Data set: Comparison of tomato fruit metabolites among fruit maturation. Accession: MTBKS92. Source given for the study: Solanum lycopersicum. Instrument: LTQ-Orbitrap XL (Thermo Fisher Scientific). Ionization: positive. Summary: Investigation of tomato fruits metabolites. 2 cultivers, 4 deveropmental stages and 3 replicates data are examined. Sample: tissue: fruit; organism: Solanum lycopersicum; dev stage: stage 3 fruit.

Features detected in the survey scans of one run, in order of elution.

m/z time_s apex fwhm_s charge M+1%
314.144 137 9.9e4 20 - -
304.139 139 5.9e4 16 - -
259.129 139 3.7e4 18 - -
207.050 141 3.3e5 21 1 7
342.139 141 1.4e5 18 1 14
151.075 141 9.8e4 18 - -
168.102 141 9.0e4 18 - -
189.039 141 8.8e4 23 - -
501.208 143 4.6e4 14 - -
538.127 144 5.1e4 19 - -
286.092 146 1.0e5 15 1 14
161.044 146 6.4e4 23 - -
383.145 148 6.3e4 17 - -
396.186 149 4.0e4 18 - -
457.218 154 5.0e4 16 1 23
519.218 154 4.0e4 13 - -
198.853 154 3.6e4 20 - -
191.082 156 5.7e4 15 - -
581.234 156 4.3e4 13 - -
225.087 156 3.6e4 14 - -
353.197 156 3.6e4 10 - -
369.322 157 1.1e5 19 - -
190.107 157 9.6e4 28 - -
366.202 157 4.3e4 12 - -
185.165 159 1.5e5 19 2 27
176.652 159 3.8e4 13 - -
528.255 161 3.7e4 15 - -
352.160 164 3.7e4 19 - -
422.166 166 2.6e5 19 1 20
570.218 166 5.1e4 12 - -
508.202 166 4.6e4 16 - -
208.100 166 3.5e4 19 - -
166.089 167 7.3e4 12 1 17
166.081 167 6.6e4 8 - -
166.083 167 6.3e4 14 - -
198.852 167 3.9e4 57 - -
149.060 169 6.3e4 16 - -
250.039 169 4.6e4 15 - -
266.011 169 4.0e4 16 - -
342.141 170 1.6e5 19 1 16
392.288 172 4.2e4 421 - -
265.023 173 5.9e4 194 - -
215.128 173 4.3e4 348 - -
198.097 175 2.3e5 25 - -
209.128 175 1.3e5 21 - -
138.091 175 3.8e4 19 - -
195.088 177 2.9e5 47 - -
234.134 179 6.9e4 23 - -
320.134 179 5.4e4 22 - -
298.115 179 4.2e4 23 - -
262.165 182 7.0e4 28 1 13
482.187 186 4.0e4 21 - -
113.964 188 3.8e4 450 - -
198.097 190 2.3e5 14 - -
131.070 194 4.9e4 27 - -
390.139 194 4.8e4 21 - -
310.150 196 2.0e5 25 - -
293.123 196 4.3e4 23 - -
141.959 198 2.0e5 377 - -
113.060 198 8.3e4 29 - -
125.986 200 1.2e5 257 - -
123.080 200 7.7e4 979 - -
198.849 200 4.1e4 65 - -
327.324 200 3.8e4 17 - -
198.097 202 2.4e5 16 - -
145.050 202 1.8e5 31 - -
130.526 202 4.7e4 109 - -
325.149 202 3.6e4 19 - -
171.149 208 2.2e5 1162 - -
145.050 208 1.7e5 18 - -
380.149 208 1.1e5 25 - -
177.034 211 9.2e4 270 - -
371.316 215 6.3e4 529 - -
134.987 217 4.9e4 231 - -
220.039 217 4.2e4 180 - -
324.129 217 3.6e4 33 - -
158.003 219 2.0e5 474 - -
204.123 219 5.0e4 347 - -
354.176 219 3.5e4 22 - -
198.097 221 2.4e5 12 - -
235.175 221 3.5e4 33 - -
195.088 223 3.4e5 55 - -
146.118 223 5.8e4 16 - -
227.103 223 4.5e4 29 - -
213.149 223 3.8e4 483 - -
327.322 223 3.6e4 16 - -
203.118 225 1.9e5 18 - -
359.104 229 9.5e4 33 - -
220.118 235 2.8e5 28 1 12
158.118 237 6.3e4 22 - -
195.088 241 3.1e5 10 - -
198.097 241 2.1e5 16 - -
231.170 241 1.5e5 20 1 12
171.102 241 7.1e4 371 - -
235.185 241 3.5e4 37 - -
122.096 247 1.8e5 20 1 10
105.070 247 9.2e4 18 - -
204.027 247 4.2e4 134 - -
198.848 247 3.5e4 20 - -
195.088 253 3.3e5 39 - -
